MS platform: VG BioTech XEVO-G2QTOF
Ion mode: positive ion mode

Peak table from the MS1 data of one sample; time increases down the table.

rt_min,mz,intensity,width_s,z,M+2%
6.66,186.958,2.7e2,1,-,-
6.66,551.222,2.8e2,1,-,-
6.66,551.234,4.0e2,2,1,-
6.67,533.224,3.2e2,2,-,-
6.67,110.020,3.8e2,2,-,-
6.69,424.293,5.2e2,4,-,-
6.69,139.985,2.9e2,1,-,-
6.70,169.085,4.4e2,2,-,-
6.70,112.519,2.8e2,1,-,-
6.70,749.376,7.0e2,2,-,-
6.71,424.284,3.8e2,1,-,-
6.71,689.331,3.0e2,1,-,-
6.72,186.953,2.7e2,1,-,-
6.72,169.977,2.9e2,1,-,-
6.74,749.366,4.4e2,1,-,-
6.74,139.987,3.4e2,4,-,-
6.78,90.505,2.8e2,3,-,-
6.78,449.228,3.1e2,1,-,-
6.78,139.989,3.2e2,2,-,-
6.79,184.986,4.0e2,5,-,-
6.79,467.242,2.8e2,2,-,-
6.79,128.950,3.1e2,2,-,-
6.79,153.128,3.2e2,1,-,-
6.81,469.255,6.1e2,3,-,-
6.81,269.189,4.5e2,1,-,-
6.81,453.267,3.2e2,1,-,-
6.81,111.521,3.4e2,2,-,-
6.82,437.270,3.8e2,1,-,-
6.82,269.189,3.0e2,1,-,-
6.82,153.126,2.8e2,1,-,-
6.82,453.263,4.3e2,1,-,-
6.83,112.518,2.7e2,1,-,-
6.83,453.258,4.1e2,1,-,-
6.83,437.267,4.5e2,1,-,-
6.83,110.020,4.1e2,2,-,-
6.84,211.170,3.0e2,2,-,-
6.85,266.164,2.7e2,1,-,-
6.85,453.260,4.1e2,2,-,-
6.86,284.130,2.8e2,1,-,-
6.86,530.315,3.7e2,2,-,-
